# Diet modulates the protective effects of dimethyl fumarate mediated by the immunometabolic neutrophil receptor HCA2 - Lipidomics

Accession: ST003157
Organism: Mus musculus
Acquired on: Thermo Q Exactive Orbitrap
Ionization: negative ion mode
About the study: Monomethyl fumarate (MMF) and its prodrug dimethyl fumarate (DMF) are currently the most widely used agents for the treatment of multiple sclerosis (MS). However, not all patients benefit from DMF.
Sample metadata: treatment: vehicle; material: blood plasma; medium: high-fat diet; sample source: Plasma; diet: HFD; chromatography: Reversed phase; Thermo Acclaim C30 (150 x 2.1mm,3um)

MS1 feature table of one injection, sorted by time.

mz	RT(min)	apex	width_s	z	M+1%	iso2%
510.8828	16.57	6.0e4	61	-	-	-
714.8465	16.57	5.6e4	30	-	-	-
1166.5350	16.57	5.4e4	10	-	-	-
874.8673	16.57	5.3e4	28	-	-	-
864.6551	16.57	5.2e4	10	-	-	-
676.6280	16.57	4.9e4	8	-	-	-
928.8390	16.57	4.8e4	30	-	-	-
942.8542	16.57	4.7e4	27	-	-	-
1100.6399	16.57	4.6e4	12	-	-	-
564.9383	16.57	4.4e4	32	-	-	-
1234.5202	16.57	4.4e4	8	1	65	-
1008.6636	16.57	4.3e4	10	-	-	-
918.8105	16.57	3.8e4	25	-	-	-
509.4953	16.57	3.8e4	32	-	-	-
660.8748	16.57	3.7e4	28	-	-	-
565.1276	16.57	3.5e4	32	-	-	-
656.8880	16.60	2.3e5	36	-	-	-
900.6704	16.60	1.2e5	15	1	57	-
534.9277	16.60	1.1e5	38	-	-	-
726.5641	16.60	1.1e5	8	-	-	-
1032.6526	16.60	6.6e4	10	1	68	-
806.8791	16.60	6.3e4	28	-	-	-
782.8357	16.60	4.9e4	31	-	-	-
896.6777	16.63	6.6e5	16	1	54	-
688.6028	16.63	3.2e5	12	-	-	-
715.6228	16.63	2.2e5	6	-	-	-
1213.7666	16.63	9.3e4	23	-	-	-
1168.6260	16.63	5.0e4	8	-	-	-
765.5221	16.66	4.9e5	12	1	49	-
782.6087	16.66	2.9e5	13	1	51	-
782.5062	16.66	1.8e5	13	-	-	-
914.6893	16.66	1.3e5	16	1	67	-
998.7569	16.66	6.0e4	19	-	-	-
710.6317	16.72	8.4e5	10	1	41	-
914.7823	16.72	5.9e5	12	1	56	-
1005.6223	16.72	5.3e5	17	1	59	26
1141.5973	16.72	3.8e5	15	-	-	-
1073.6089	16.72	3.3e5	17	-	-	-
859.6229	16.72	2.7e5	13	-	-	-
1209.5837	16.72	2.6e5	17	1	68	-
862.6571	16.72	2.6e5	20	1	50	-
876.6127	16.72	2.5e5	12	1	63	-
1121.6126	16.72	2.5e5	19	1	67	46
734.5923	16.72	2.2e5	12	-	-	-
680.6198	16.72	1.8e5	12	1	44	-
1893.3587	16.72	1.8e5	13	-	-	-
1019.6371	16.72	1.7e5	15	-	-	-
748.5419	16.72	1.7e5	12	-	-	-
859.8041	16.72	1.6e5	13	-	-	-
784.5017	16.72	1.5e5	12	-	-	-
2286.2549	16.72	1.5e5	13	1	88	-
1027.6048	16.72	1.4e5	17	1	75	-
1143.6013	16.72	1.4e5	10	-	-	-
1277.5697	16.72	1.3e5	19	1	87	-
1095.5911	16.72	1.3e5	17	-	-	-
959.6155	16.72	1.3e5	15	-	-	-
1938.3046	16.72	1.1e5	13	-	-	-
1125.6222	16.72	1.1e5	17	-	-	-
1075.6130	16.72	1.1e5	15	-	-	-
1413.5481	16.72	1.0e5	17	-	-	-
2031.3104	16.72	9.9e4	13	-	-	-
882.7056	16.72	9.8e4	10	-	-	-
1940.3047	16.72	9.4e4	15	-	-	-
394.8907	16.72	8.9e4	20	-	-	-
832.6076	16.72	8.5e4	16	-	-	-
944.5962	16.72	8.3e4	16	-	-	-
1461.5484	16.72	7.9e4	26	-	-	-
1824.3651	16.72	7.5e4	17	-	-	-
1155.6119	16.72	7.3e4	13	-	-	-
804.5784	16.72	6.9e4	75	-	-	-
1329.5849	16.72	6.3e4	19	-	-	-
1231.5651	16.72	5.8e4	19	-	-	-
1946.3302	16.77	6.6e5	13	1	116	71
1335.6031	16.77	6.3e5	22	1	69	24
2014.3170	16.77	5.6e5	13	1	122	61
941.6963	16.77	5.6e5	15	1	55	-
917.6507	16.77	4.8e5	17	1	51	46
1403.5911	16.77	4.4e5	21	1	80	31
985.6395	16.77	4.3e5	17	1	54	35
1077.6710	16.77	4.1e5	17	1	58	15
1009.6828	16.77	4.1e5	17	1	46	-
2082.3058	16.77	4.0e5	15	1	111	70
876.6809	16.77	3.7e5	17	1	66	-
1053.6267	16.77	3.7e5	17	1	56	49
903.7198	16.77	3.6e5	17	1	46	-
850.6668	16.77	3.5e5	21	1	71	39
1471.5792	16.77	3.4e5	22	1	69	26
1145.6581	16.77	3.4e5	17	1	58	-
2150.2895	16.77	2.6e5	15	1	128	84
1213.6472	16.77	2.6e5	21	1	72	-
1189.6010	16.77	2.3e5	19	1	50	47
944.6692	16.77	2.2e5	17	1	51	-
1080.6424	16.77	2.2e5	17	1	56	-
1281.6326	16.77	2.1e5	21	1	93	-
2218.2767	16.77	2.1e5	13	1	111	69
1349.6201	16.77	2.1e5	17	1	67	-
1012.6573	16.77	1.9e5	17	1	51	-
1257.5885	16.77	1.9e5	17	1	68	53
1148.6285	16.77	1.8e5	17	1	38	-
971.7067	16.77	1.6e5	13	-	-	-
